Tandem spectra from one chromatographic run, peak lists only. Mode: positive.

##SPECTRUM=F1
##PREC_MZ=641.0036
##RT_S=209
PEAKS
199.022	8
201.116	9
249.104	11
270.013	7
276.914	8
282.937	9
285.896	7
298.910	6
300.991	8
301.089	6
328.979	9
369.189	6
375.057	8
387.210	6
410.437	11
423.860	6
426.004	7
450.970	9
458.199	6
467.010	6
503.302	6
518.993	9
581.728	6
601.894	9
602.024	100
602.120	7
603.019	10
622.018	9

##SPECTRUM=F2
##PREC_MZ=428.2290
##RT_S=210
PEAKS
113.055	24
133.083	20
144.077	18
173.004	21
176.000	24
177.111	44
193.193	19
195.101	24
212.039	17
219.054	25
221.133	29
233.119	21
242.169	21
243.121	19
271.165	23
280.972	19
283.172	23
295.152	24
303.127	20
306.151	23
328.079	26
344.070	19
370.114	19
382.898	20
393.138	22
404.172	26
404.783	22
425.213	19
428.234	100

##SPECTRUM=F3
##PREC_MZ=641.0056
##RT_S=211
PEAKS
112.994	9
117.101	9
177.120	9
193.036	13
211.009	12
220.848	8
255.104	9
269.141	9
281.071	8
287.025	10
316.155	10
331.946	9
343.022	9
369.170	9
389.443	13
496.938	10
534.350	15
535.971	10
545.158	8
554.897	14
578.330	24
580.240	9
596.986	10
602.021	100
602.264	15
603.046	25
621.359	8
622.008	8
638.265	15
639.142	10
639.228	12
639.269	13

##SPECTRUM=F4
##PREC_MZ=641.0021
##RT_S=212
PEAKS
139.079	8
167.991	7
177.111	8
268.974	6
284.944	8
301.076	7
335.096	12
383.011	7
421.064	9
432.189	7
434.925	7
452.171	9
455.973	6
474.948	10
476.003	8
517.998	9
540.005	7
562.024	8
602.032	100
603.025	16
637.284	7
637.357	6
638.257	12

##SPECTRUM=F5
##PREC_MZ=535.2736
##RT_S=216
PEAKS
105.036	6
158.010	4
225.938	4
240.084	4
264.932	3
271.079	5
273.117	3
274.975	4
286.952	4
294.995	4
303.187	4
309.024	4
319.009	5
323.226	5
360.954	4
377.170	5
413.257	4
424.868	3
473.295	4
475.257	3
477.992	3
489.257	6
489.794	5
490.274	4
533.248	9
533.282	6
533.311	6
535.270	100

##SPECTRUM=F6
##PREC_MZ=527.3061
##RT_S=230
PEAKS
133.082	4
139.077	3
143.004	3
159.007	4
164.921	2
178.020	3
183.102	15
184.111	2
187.127	2
201.112	100
202.113	12
204.958	5
208.048	3
211.131	6
215.073	4
222.091	4
243.164	3
244.167	3
245.141	19
255.158	2
276.989	3
283.111	3
287.114	3
289.175	9
307.971	3
308.905	4
354.401	3
360.898	3
434.184	3
442.800	3
450.836	2

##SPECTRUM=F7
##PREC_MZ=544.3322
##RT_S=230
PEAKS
115.073	3
129.104	3
142.944	3
155.106	3
157.101	3
175.099	3
183.102	10
184.103	3
201.111	100
202.114	11
207.056	2
216.955	4
227.131	6
232.092	2
245.138	23
246.148	8
249.045	3
250.916	2
254.011	4
265.104	3
271.165	3
289.022	4
289.166	16
291.175	3
313.205	4
314.169	4
315.170	3
331.956	3
342.990	4
359.893	4
373.141	3
418.270	3
509.008	3
509.315	3
520.231	3
541.272	3

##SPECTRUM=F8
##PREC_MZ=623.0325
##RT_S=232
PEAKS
125.991	4
287.947	4
289.944	7
290.926	4
291.936	3
329.958	5
331.955	13
333.946	5
351.961	8
352.945	4
353.955	4
373.966	5
393.971	20
413.977	12
415.972	13
455.987	18
457.982	6
475.993	21
477.989	37
478.988	4
540.006	95
541.010	11
558.017	32
623.032	100

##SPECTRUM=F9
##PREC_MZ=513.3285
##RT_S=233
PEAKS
114.098	10
125.096	8
132.101	8
133.087	7
159.019	5
169.124	20
170.967	6
175.028	8
187.134	100
189.142	7
195.950	7
206.984	5
234.036	5
237.153	5
239.160	6
244.097	5
258.915	5
263.013	8
283.108	5
349.181	5
374.148	5
384.146	5
419.056	5
453.989	5
471.246	5
476.707	7
510.147	4

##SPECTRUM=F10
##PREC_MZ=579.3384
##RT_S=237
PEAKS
181.120	5
209.115	6
220.905	6
267.997	4
268.964	6
289.015	5
289.171	5
347.090	4
359.150	4
394.975	4
417.165	6
419.821	5
498.724	6
512.965	5
526.239	4
539.102	4
556.084	4
577.314	21
579.330	100

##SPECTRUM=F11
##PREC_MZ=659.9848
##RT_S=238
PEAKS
105.068	5
109.098	5
131.070	4
133.083	4
145.094	5
149.937	4
158.058	5
164.913	6
166.097	7
175.093	4
183.105	11
185.117	4
201.111	100
202.115	10
203.120	5
208.935	4
226.110	5
227.126	14
241.050	4
243.178	4
245.136	27
271.155	6
289.168	20
290.966	4
306.842	4
315.175	10
316.886	4
323.169	4
333.182	7
355.288	4
402.217	4
410.900	5
443.087	4
602.024	8
603.024	6
657.334	4

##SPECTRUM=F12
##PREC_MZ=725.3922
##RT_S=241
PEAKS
140.983	4
203.136	4
204.027	4
227.121	6
245.063	5
251.160	4
269.019	5
270.930	4
278.000	4
279.975	4
290.161	4
294.991	4
341.122	5
342.137	4
345.177	5
366.972	4
404.942	4
412.981	5
428.733	6
434.994	5
440.140	4
472.159	10
522.204	9
525.233	4
595.788	4
602.043	5
622.010	6
622.043	7
623.151	9
659.311	4
677.985	4
680.001	4
680.428	5
688.021	5
723.374	8
725.395	100

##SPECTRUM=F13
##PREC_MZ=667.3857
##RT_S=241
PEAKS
176.067	5
189.139	3
264.043	5
270.202	3
278.960	3
279.158	3
285.107	3
304.975	3
305.023	3
305.132	3
308.933	4
366.097	3
399.973	3
431.041	3
437.979	3
440.190	3
446.116	2
446.936	3
455.982	3
477.979	4
478.251	3
482.861	4
515.974	3
518.716	3
522.845	2
563.185	2
588.319	3
622.024	22
623.043	8
665.390	4
667.391	100

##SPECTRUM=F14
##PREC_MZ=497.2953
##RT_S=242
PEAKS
97.099	4
125.096	6
127.080	4
133.086	9
135.077	3
136.101	5
151.098	3
153.094	3
165.119	2
185.112	3
194.977	2
197.119	11
208.089	3
211.130	3
215.129	100
216.130	15
224.126	3
257.132	2
258.154	2
259.126	3
259.154	7
260.155	3
279.057	3
281.016	2
301.154	2
303.201	3
312.983	3
314.984	3
315.153	2
357.163	2
414.877	2
427.158	3
432.003	2
435.134	2
450.292	2
485.148	3

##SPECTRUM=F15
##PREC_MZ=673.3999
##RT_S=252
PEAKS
97.102	3
99.047	2
117.089	3
124.990	3
125.093	5
133.084	3
133.101	3
171.100	3
195.138	3
197.118	7
199.140	2
201.113	3
206.917	3
215.128	100
216.131	15
217.127	2
223.129	2
228.137	3
241.145	4
252.127	2
257.073	3
259.157	17
260.161	3
261.155	2
262.060	2
285.170	4
303.181	9
305.181	2
347.204	7
347.963	2
370.209	2
392.886	3
457.977	2
588.878	2
602.013	3
643.022	2

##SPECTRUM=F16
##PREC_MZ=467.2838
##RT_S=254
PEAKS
99.039	7
139.116	6
150.129	7
173.026	10
183.137	11
189.093	6
198.998	6
199.130	6
201.115	6
203.058	6
204.984	8
211.128	8
221.171	8
224.165	8
225.034	7
229.144	100
230.146	8
233.069	6
257.103	10
273.169	13
275.116	5
282.873	6
293.160	7
311.143	7
317.199	11
318.171	6
318.194	8
321.983	9
348.082	6
361.223	7
365.975	10
391.093	5
411.189	11
434.980	7

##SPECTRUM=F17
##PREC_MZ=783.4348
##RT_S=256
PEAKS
160.067	3
166.085	3
182.991	3
199.041	3
215.127	12
229.140	3
243.111	6
245.079	4
261.107	3
277.184	3
282.944	4
289.990	5
310.169	3
412.099	4
452.924	4
475.819	3
479.014	4
541.152	3
545.018	5
582.699	3
602.018	6
642.949	3
664.049	4
669.040	3
676.685	3
703.430	4
705.446	4
706.416	3
779.462	3
781.415	12
783.436	100

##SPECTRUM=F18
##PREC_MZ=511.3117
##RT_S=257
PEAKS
97.104	9
142.097	6
174.877	4
199.002	6
199.131	5
203.095	7
203.130	7
211.130	16
213.138	6
229.142	100
230.144	23
231.056	7
231.149	7
255.163	8
273.169	6
279.077	6
282.960	6
285.023	5
303.028	5
308.926	7
317.197	12
318.966	5
368.101	6
377.994	5
407.248	5
434.117	5

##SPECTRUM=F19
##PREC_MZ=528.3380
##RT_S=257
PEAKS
139.116	7
155.114	5
167.035	4
185.114	4
200.134	7
213.935	4
229.142	100
230.145	15
231.053	4
241.255	6
245.068	4
255.061	5
257.072	4
259.084	5
265.049	4
273.113	5
273.168	18
274.144	4
294.982	4
297.173	4
298.939	4
320.200	4
332.930	5
335.169	4
360.948	4
362.223	6
367.845	5
370.927	4
380.979	5
393.007	4
422.968	4
423.121	5
455.183	4
487.109	4
499.241	6
507.203	6

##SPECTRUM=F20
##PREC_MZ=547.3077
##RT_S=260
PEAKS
153.016	5
186.046	5
194.007	4
195.134	4
199.134	21
201.001	4
219.055	4
224.067	5
229.105	6
255.064	4
264.111	4
277.085	5
281.070	5
289.958	5
307.123	4
319.223	3
326.090	3
331.226	5
337.098	4
350.104	4
351.024	3
353.133	3
360.884	3
368.215	5
373.943	3
404.878	5
429.010	3
429.990	4
443.202	4
456.997	5
486.785	5
544.304	5
545.295	26
547.310	100

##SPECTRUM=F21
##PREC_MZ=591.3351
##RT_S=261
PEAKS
139.112	4
161.006	3
174.089	3
199.135	9
217.105	3
218.031	3
224.967	3
303.108	3
313.009	2
318.958	3
328.944	2
330.887	4
340.065	2
357.989	2
361.009	2
364.966	2
377.130	3
380.047	3
435.175	2
452.992	4
454.955	2
468.018	2
492.991	3
498.988	3
519.272	2
529.082	4
589.340	11
591.335	100

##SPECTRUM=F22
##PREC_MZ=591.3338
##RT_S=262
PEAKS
167.943	2
176.894	3
182.998	3
189.010	3
196.173	5
199.131	8
267.157	3
270.044	3
275.106	4
289.118	3
301.922	3
302.150	3
346.917	3
349.183	4
386.930	4
396.145	4
419.228	4
459.126	3
462.967	3
503.978	3
513.315	5
557.207	5
589.317	21
591.333	100

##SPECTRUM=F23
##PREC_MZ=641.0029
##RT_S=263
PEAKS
133.068	2
133.086	7
139.107	4
175.113	3
177.115	4
185.120	2
199.133	17
200.140	2
229.143	100
230.149	10
255.162	8
256.159	3
262.942	2
273.140	2
273.169	15
299.180	5
317.196	21
318.199	2
343.210	3
350.229	2
361.232	5
367.844	2
387.234	2
400.936	2
405.242	2
431.258	2
449.271	3
459.083	2
491.331	2
511.301	2
602.006	6
602.035	7
625.378	5
626.365	2
638.366	2
639.197	2

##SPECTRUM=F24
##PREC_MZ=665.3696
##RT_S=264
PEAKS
133.101	3
164.925	2
177.009	2
187.117	3
202.034	2
203.029	3
207.020	4
212.149	2
218.075	2
229.009	2
236.089	2
242.056	2
262.091	2
274.104	2
277.102	3
289.942	2
299.121	3
304.929	3
305.117	2
318.821	2
333.186	2
339.160	3
393.020	2
401.907	3
429.994	2
432.008	3
603.031	2
622.034	15
623.037	4
662.411	4
663.351	8
665.372	100

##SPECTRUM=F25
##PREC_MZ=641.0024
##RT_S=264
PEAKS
129.987	7
130.127	10
133.983	7
151.095	9
155.106	6
177.111	6
183.142	17
184.109	6
184.126	6
199.133	100
200.137	6
201.138	14
227.166	7
229.140	12
239.058	8
255.164	9
267.064	10
273.179	10
279.152	9
322.250	6
374.188	6
385.091	8
454.026	5
465.012	6
468.073	6
505.030	7
509.009	7
518.977	6
534.100	8
583.025	6
602.020	79
603.019	13
637.372	7

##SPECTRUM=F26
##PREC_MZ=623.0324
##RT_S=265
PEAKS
204.972	4
245.937	3
269.938	5
287.948	4
289.944	7
290.928	4
291.941	5
311.948	3
329.958	5
331.954	12
333.952	4
349.966	4
351.959	8
352.944	3
353.958	5
373.964	5
393.971	22
395.967	4
413.978	17
415.972	14
455.987	21
457.983	7
475.995	24
477.990	36
478.989	5
540.006	100
541.009	15
558.017	37
559.020	4
623.032	83

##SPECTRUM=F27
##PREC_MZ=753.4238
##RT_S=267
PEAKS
105.038	8
136.087	6
221.032	4
234.980	4
239.922	5
261.062	4
307.122	4
331.010	6
351.978	4
357.736	4
365.176	6
369.187	3
387.119	3
390.004	4
411.011	3
415.063	5
456.961	5
468.979	5
523.006	5
540.019	3
546.291	4
547.591	6
604.998	3
610.225	4
639.984	4
644.000	4
654.290	3
672.043	4
673.943	4
678.899	4
687.953	4
702.004	4
707.207	3
749.465	4
751.406	20
753.428	100

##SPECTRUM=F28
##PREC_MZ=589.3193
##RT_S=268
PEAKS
133.097	2
169.005	3
177.074	4
183.054	3
204.982	3
205.040	3
233.077	3
237.056	4
250.106	3
267.933	3
277.005	3
284.088	3
289.116	3
329.138	5
345.096	3
351.214	4
359.252	4
370.187	3
375.196	3
434.982	2
474.093	3
481.032	4
481.254	2
542.902	3
567.256	2
580.953	3
589.320	100

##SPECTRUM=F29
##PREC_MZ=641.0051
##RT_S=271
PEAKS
133.083	17
191.019	13
199.125	20
207.064	16
220.995	14
239.087	16
245.986	16
257.087	16
274.996	20
283.152	18
285.170	16
295.157	15
306.075	20
343.173	18
353.199	15
380.127	13
381.225	15
391.105	17
407.120	14
449.058	17
464.945	13
468.994	25
542.013	15
548.873	14
562.021	14
562.915	14
578.000	15
582.013	18
601.935	14
601.979	21
602.025	100
641.007	23

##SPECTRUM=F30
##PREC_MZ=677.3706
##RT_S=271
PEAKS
111.074	2
174.021	3
224.138	2
233.072	2
245.110	2
249.083	2
254.943	2
260.953	3
261.001	2
268.163	3
270.898	3
293.037	2
305.152	2
315.031	2
317.214	2
327.115	3
376.822	2
385.153	2
427.133	2
436.976	2
447.190	2
518.037	2
555.360	2
583.203	2
602.016	2
615.208	3
629.416	2
657.994	2
675.383	4
677.373	100

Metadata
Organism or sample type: Actinomycetes
Preparation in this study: Actinomycete culture extracts (ethyl acetate, DCM/MeOH and other fractions); UltiMate 3000 UPLC with Bruker Maxis Q-TOF, ESI.
Dataset: T ISH SEVEN STRAIN MODELLING
Accession: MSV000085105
